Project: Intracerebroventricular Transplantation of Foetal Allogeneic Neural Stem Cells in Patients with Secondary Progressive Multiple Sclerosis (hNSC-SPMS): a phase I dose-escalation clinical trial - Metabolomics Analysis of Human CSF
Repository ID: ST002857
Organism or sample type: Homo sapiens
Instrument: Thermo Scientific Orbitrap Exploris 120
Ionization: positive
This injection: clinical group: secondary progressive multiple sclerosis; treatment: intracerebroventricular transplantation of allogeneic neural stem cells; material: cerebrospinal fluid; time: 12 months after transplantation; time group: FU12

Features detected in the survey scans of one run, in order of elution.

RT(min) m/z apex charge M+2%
1.40 241.8838 4.5e4 - -
1.40 158.0029 4.0e5 - -
1.40 130.0080 8.3e4 - -
1.41 101.0963 1.7e5 - -
1.41 200.9723 2.4e5 - -
1.41 201.9909 6.7e4 - -
1.41 265.2526 6.5e4 - -
1.41 325.2333 5.7e4 - -
1.41 263.2370 4.9e4 - -
1.41 163.9650 4.7e4 - -
1.41 77.0011 4.3e4 - -
1.42 96.9610 5.6e4 - -
1.42 466.1274 5.4e4 - -
1.42 130.9046 4.6e4 - -
1.43 283.2632 2.7e5 - -
1.43 101.0118 7.8e4 - -
1.43 114.9643 6.1e4 - -
1.43 154.9669 8.8e4 - -
1.43 668.1775 7.0e4 - -
1.43 170.4879 5.7e4 - -
1.43 139.9633 1.4e5 - -
1.43 99.0443 9.7e4 - -
1.43 176.0134 8.5e4 - -
1.44 101.0599 7.9e4 - -
1.44 100.0395 5.2e4 - -
1.44 204.9668 8.7e4 - -
1.44 284.2665 6.2e4 - -
1.45 167.0896 2.6e5 - -
1.45 294.8628 4.9e4 - -
1.45 120.0809 3.8e5 - -
1.45 341.2687 9.4e4 - -
1.45 169.9602 8.4e4 - -
1.46 161.9696 8.4e4 - -
1.46 143.9590 7.9e4 - -
1.46 100.0141 2.0e5 - -
1.46 239.2370 1.1e5 1 -
1.46 112.5197 5.3e4 - -
1.46 98.0162 5.1e4 - -
1.47 127.0755 4.6e4 - -
1.47 311.2217 4.3e4 - -
1.47 109.1014 4.3e4 - -
1.47 131.9037 5.8e4 - -
1.48 282.9104 6.2e4 - -
1.48 112.5279 3.8e5 - -
1.48 99.5313 1.1e5 - -
1.48 157.0856 4.5e4 - -
1.49 257.2475 6.1e4 - -
1.49 155.9934 5.9e4 - -
1.49 89.0109 4.4e4 - -
1.50 108.5177 1.4e5 - -
1.50 151.0754 4.5e4 - -
1.51 300.2614 7.2e4 - -
1.51 333.2909 4.4e4 - -
1.51 183.9885 1.2e5 - -
1.51 119.0294 8.0e4 - -
1.51 283.1904 5.2e4 - -
1.52 184.4854 6.7e4 - -
1.52 167.9634 1.4e5 - -
1.52 188.0004 7.0e4 - -
1.52 88.0232 4.3e4 - -
1.52 485.8121 4.3e4 - -
1.53 115.0391 1.1e5 - -
1.53 287.8888 8.7e4 - -
1.53 78.9990 6.7e4 - -
1.54 327.2531 6.0e4 - -
1.54 100.0759 5.5e5 - -
1.54 112.9670 6.1e4 - -
1.54 69.0698 4.6e4 - -
1.56 151.9497 2.3e5 - -
1.56 128.9044 5.4e4 - -
1.56 181.9959 4.8e4 - -
1.56 155.9936 4.5e4 - -
1.57 113.5280 8.7e4 - -
1.57 101.0600 5.2e4 - -
1.58 119.0294 5.7e4 - -
1.58 101.0118 6.9e4 - -
1.59 153.9485 1.6e5 - -
1.59 182.9618 6.0e4 - -
1.59 259.8943 4.2e4 - -
1.59 149.9528 3.8e5 - -
1.59 255.2319 2.8e5 - -
1.60 119.0293 5.5e4 - -
1.60 127.0391 4.0e5 - -
1.60 249.9572 4.5e4 - -
1.60 111.0442 4.3e4 - -
1.61 282.2792 6.5e4 - -
1.61 295.2268 5.4e4 - -
1.61 157.9738 6.5e4 - -
1.62 110.0602 5.4e4 - -
1.62 145.0353 4.5e4 - -
1.62 112.5198 5.6e4 - -
1.63 441.1887 7.1e4 - -
1.64 73.0647 4.7e4 - -
1.65 103.0392 2.1e5 - -
1.66 745.1545 4.9e4 - -
1.68 171.9591 6.8e4 - -
1.69 215.0162 5.7e4 - -
1.69 150.0142 4.3e4 - -
1.70 157.0859 6.2e4 - -
1.70 271.2268 4.9e5 - -
1.70 299.2581 2.5e5 - -
1.70 170.1176 4.2e4 - -
1.71 194.1176 1.3e5 - -
1.71 156.0655 4.3e4 - -
1.72 155.1067 5.6e4 - -
1.74 173.0806 6.3e4 - -
1.74 252.0728 3.1e5 - -
1.74 220.1179 1.5e5 - -
1.74 406.0970 7.8e4 - -
1.75 227.9828 4.4e4 - -
1.75 232.1544 1.8e5 - -
1.75 166.0863 7.3e4 - -
1.75 100.1123 4.3e4 - -
1.75 174.0292 4.3e4 - -
1.76 219.1068 6.4e5 - -
1.76 159.0258 2.7e5 - -
1.76 280.9966 1.0e5 - -
1.76 182.0691 7.0e4 - -
1.76 156.0421 6.5e4 - -
1.76 143.0703 4.9e4 - -
1.76 217.1046 1.9e5 - -
1.76 173.1284 1.4e5 - -
1.76 195.1228 7.0e4 - -
1.76 279.2319 6.7e4 - -
1.76 235.2057 6.0e4 - -
1.76 98.0163 5.5e4 - -
1.76 153.1387 4.8e4 - -
1.77 247.1289 2.9e5 - -
1.77 267.1955 7.8e4 - -
1.77 229.1547 6.6e4 - -
1.77 174.1125 5.6e4 - -
1.77 181.9882 4.5e4 - -
1.77 189.9798 4.3e4 - -
1.77 703.5565 3.8e5 - -
1.77 586.2974 2.5e5 - -
1.77 149.9559 1.2e5 - -
1.77 136.1122 1.1e5 - -
1.77 259.0138 5.9e4 - -
1.78 261.1309 6.0e5 - -
1.78 239.1489 5.1e5 - -
1.78 258.2177 2.4e5 - -
1.78 284.2068 1.7e5 - -
1.78 146.1176 7.4e4 - -
1.78 163.0341 4.7e4 - -
1.78 877.9365 3.4e5 - -
1.78 752.6617 2.8e5 - -
1.78 152.1070 2.5e5 - -
1.78 159.0917 1.4e5 - -
1.78 172.1332 1.3e5 - -
1.78 880.4355 1.1e5 - -
1.78 87.0918 7.8e4 - -
1.78 259.1540 6.9e4 - -
1.78 101.0599 6.2e4 - -
1.79 261.1445 2.2e5 - -
1.79 155.0703 7.7e4 - -
1.79 155.9936 7.2e4 - -
1.79 251.2006 5.4e4 - -
1.79 880.2684 5.1e4 - -
1.79 111.0393 4.3e4 - -
1.79 195.1128 6.6e5 - -
1.79 305.1571 4.4e5 - -
1.79 300.2018 3.5e5 - -
1.79 283.1751 2.9e5 - -
1.79 124.0394 1.2e5 - -
1.79 115.0755 7.9e4 - -
1.79 229.1367 5.0e4 - -
1.79 153.0910 4.4e4 - -
1.79 158.0964 1.9e5 - -
1.79 160.0968 7.9e4 - -
1.79 141.0911 4.7e4 - -
1.79 147.0309 4.4e4 - -
1.80 344.2279 5.2e5 - -
1.80 349.1834 3.8e5 - -
1.80 327.2014 2.2e5 - -
1.80 227.1252 9.6e4 - -
1.80 303.9994 8.5e4 - -
1.80 158.9861 6.8e4 - -
1.80 201.1115 5.2e4 - -
1.80 169.0347 4.8e4 - -
1.80 270.2145 4.5e4 - -
1.80 246.1700 4.8e5 - -
1.80 183.0992 4.8e5 - -
1.80 143.1067 1.9e5 - -
1.80 150.1278 1.4e5 - -
1.80 358.2074 7.0e4 - -
1.80 167.1067 5.1e4 - -
1.81 388.2542 5.5e5 - -
1.81 225.1096 1.6e5 - -
1.81 818.9470 1.2e5 - -
1.81 112.5197 9.8e4 - -
1.82 786.6308 4.1e5 - -
1.82 835.6072 3.6e5 - -
1.82 153.1274 2.7e5 - -
1.82 836.1703 2.5e5 - -
1.82 892.6474 1.9e5 - -
1.82 743.2622 1.6e5 - -
1.82 956.1212 1.4e5 - -
1.82 934.6822 1.3e5 - -
1.82 956.5494 1.2e5 - -
1.82 957.1887 8.8e4 - -
1.82 837.0436 8.5e4 - -
1.82 836.7947 1.6e5 2 -
1.82 836.9815 1.5e5 - -
1.82 706.2912 1.4e5 - -
1.82 787.8650 1.2e5 - -
1.82 353.6489 1.1e5 - -
1.83 194.1175 2.0e5 - -
1.83 892.5118 1.8e5 - -
1.83 956.4782 1.5e5 - -
1.83 560.1317 8.3e4 - -
1.83 459.2566 2.7e5 - -
1.83 829.6964 1.6e5 - -
1.83 956.2629 1.5e5 - -
1.83 737.6212 1.3e5 - -
1.83 737.5084 1.1e5 - -
1.84 192.9762 2.8e5 - -
1.84 362.2228 1.8e5 - -
1.84 253.1409 1.5e5 - -
1.84 192.0655 1.3e5 - -
1.84 829.9469 1.3e5 - -
1.84 239.1754 1.1e5 - -
1.84 215.1253 3.6e5 - -
1.84 211.1303 3.1e5 - -
1.84 94.0452 2.6e5 - -
1.84 223.0940 2.0e5 - -
1.84 737.7320 1.4e5 - -
1.84 189.1486 1.3e5 - -
1.84 155.9922 1.1e5 - -
1.84 155.0703 6.9e4 - -
1.84 668.1764 6.3e4 - -
1.84 102.0341 3.5e5 - -
1.84 171.1379 2.7e5 - -
1.84 115.0755 1.9e5 - -
1.84 756.4961 9.4e4 - -
1.84 112.5189 9.3e4 - -
1.85 251.1254 3.0e5 - -
1.85 149.0233 2.1e5 - -
1.85 156.1019 1.2e5 - -
1.85 169.0855 1.1e5 - -
1.85 101.0600 1.1e5 - -
1.85 213.1418 6.0e5 - -
1.85 385.2199 4.4e5 - -
1.85 363.2378 3.4e5 - -
1.85 269.1722 2.6e5 - -
1.85 255.1565 1.0e5 - -
1.85 267.1202 9.4e4 - -
1.85 211.1692 8.6e4 - -
1.85 116.5243 6.7e4 - -
1.85 147.0309 5.9e4 - -
1.86 190.9793 4.8e5 - -
1.86 187.0965 9.3e4 - -
1.86 102.0916 8.2e4 - -
1.86 157.9885 7.3e4 - -
1.86 175.0899 7.2e4 - -
1.86 194.9750 1.9e5 - -
1.86 131.9299 8.8e4 - -
1.86 411.0939 5.4e4 - -
1.87 115.9643 2.9e5 - -
1.87 345.2272 1.4e5 - -
1.87 859.4754 1.3e5 - -
1.87 169.0859 9.4e4 - -
1.87 169.1223 8.8e4 - -
1.87 282.2792 6.5e4 - -
1.87 235.2057 6.3e4 - -
1.87 115.0391 6.0e4 - -
1.87 257.1680 1.6e5 - -
1.87 104.5072 1.3e5 - -
1.87 110.0602 9.6e4 - -
1.87 137.9875 5.7e4 - -
1.88 98.0138 4.4e5 - -
1.88 156.9906 2.5e5 - -
1.88 321.1309 1.9e5 - -
1.88 485.1128 1.8e5 1 -
1.88 117.9597 1.2e5 - -
1.88 764.0892 1.2e5 - -
1.88 767.2040 1.1e5 - -
1.88 255.1200 1.1e5 - -
1.88 95.5019 1.0e5 - -
1.88 764.2012 9.3e4 - -
1.88 859.6020 6.8e4 - -
1.88 111.9685 1.9e5 - -
1.88 862.7276 1.2e5 - -
1.88 767.3146 9.9e4 - -
1.88 178.9907 9.2e4 - -
1.88 126.9721 9.1e4 - -
1.88 114.9672 8.8e4 - -
1.88 209.1151 7.7e4 - -
1.88 118.0500 6.9e4 - -
1.88 279.2319 6.5e4 - -
1.88 837.8384 6.4e4 - -
1.88 143.1067 6.1e4 - -
1.88 835.0849 6.0e4 - -
1.89 149.1173 5.8e5 - -
1.89 90.0085 5.1e5 - -
1.89 84.0445 3.4e5 - -
1.89 441.2461 2.9e5 - -
1.89 195.9934 1.9e5 - -
1.89 862.6007 1.1e5 - -
1.89 209.1284 1.0e5 - -
1.89 130.0500 9.2e4 - -
1.89 859.3501 8.7e4 - -
1.89 121.9580 7.8e4 - -
1.89 76.0393 7.0e4 - -
1.89 123.0555 5.7e4 - -
1.89 127.0755 5.5e4 - -
1.89 194.1152 4.8e5 - -
1.89 172.1332 2.3e5 - -
1.89 766.9812 1.8e5 - -
1.89 184.4854 8.4e4 - -
1.89 119.0295 7.8e4 - -
1.89 225.0605 5.4e4 - -
1.89 185.1536 5.1e4 - -
1.89 173.0301 4.6e4 - -
1.89 239.1263 4.4e4 - -
1.89 102.5094 3.2e5 - -
1.89 112.5197 1.7e5 - -
1.89 766.8689 1.5e5 - -
1.89 285.2424 5.9e4 - -
1.89 865.8518 5.3e4 - -
1.89 183.0215 5.0e4 - -
1.90 215.1254 5.1e5 - -
1.90 111.5193 3.0e5 - -
1.90 152.9949 1.9e5 - -
1.90 94.5024 1.4e5 - -
1.90 251.1854 1.4e5 - -
1.90 862.8529 1.3e5 - -
1.90 863.1030 1.2e5 - -
1.90 217.1798 9.1e4 - -
1.90 269.1388 7.6e4 - -
1.90 303.0584 7.6e4 - -
1.90 179.1066 5.7e4 - -
1.90 75.0997 5.2e4 - -
1.90 110.5205 5.1e5 - -
1.90 109.5218 4.8e5 - -
1.90 273.1673 4.4e5 - -
1.90 111.5220 4.0e5 - -
1.90 114.0173 2.4e5 - -
1.90 103.5078 2.0e5 - -
1.90 109.1014 1.9e5 - -
1.90 115.0157 1.5e5 - -
1.90 223.1692 1.5e5 - -
1.90 171.9847 1.2e5 - -
1.90 167.9985 1.1e5 - -
1.90 281.1721 9.8e4 - -
1.90 119.5231 9.5e4 - -
1.90 152.0473 9.2e4 - -
1.90 328.9155 7.1e4 - -
1.90 153.9934 6.7e4 - -
1.90 117.5302 6.3e4 - -
1.90 217.0343 5.2e4 - -
1.90 195.1379 4.6e4 - -
1.90 162.9844 4.5e4 - -
1.90 449.2941 4.4e4 - -
1.91 131.9743 6.5e5 - -
1.91 212.0473 3.8e5 - -
1.91 142.5095 3.1e5 - -
1.91 113.0169 2.1e5 - -
1.91 667.1770 1.3e5 - -
1.91 561.1283 1.0e5 - -
1.91 114.9643 8.3e4 - -
1.91 769.4238 6.3e4 - -
1.91 153.0910 6.3e4 - -
1.91 311.1467 6.2e4 - -
1.91 340.2847 5.0e4 - -
1.91 186.0761 4.9e4 - -
1.91 159.1128 4.8e4 - -
1.91 303.2531 4.4e4 - -
1.91 88.5092 5.0e5 - -
1.91 137.1325 3.0e5 - -
1.91 153.1274 1.9e5 - -
1.91 175.0342 1.5e5 - -
1.91 445.2772 1.3e5 - -
1.91 135.1169 9.3e4 - -
1.91 267.0426 8.0e4 - -
1.91 213.1118 7.5e4 - -
1.91 595.1560 6.5e4 - -
1.91 239.2370 6.4e4 - -
1.91 173.9816 6.3e4 - -
1.91 188.0004 6.1e4 - -
1.91 311.2197 5.8e4 - -
1.91 165.0910 5.6e4 - -
1.91 181.0859 4.4e4 - -
1.92 441.2461 3.0e5 1 -
1.92 93.5040 2.3e5 - -
1.92 158.9861 1.3e5 - -
1.92 273.0969 1.2e5 - -
1.92 116.0151 1.1e5 - -
1.92 265.1045 9.1e4 - -
1.92 141.0911 8.5e4 - -
1.92 209.0129 5.7e4 - -
1.92 341.2686 5.3e4 - -
1.92 175.9805 5.0e4 - -
1.92 241.1435 4.8e4 - -
1.92 199.0965 4.5e4 - -
1.92 351.1779 4.3e4 - -
1.92 269.1356 3.3e5 - -
1.92 519.1391 3.0e5 - -
1.92 554.1762 2.9e5 1 -
1.92 89.0084 2.4e5 - -
1.92 309.1673 1.1e5 - -
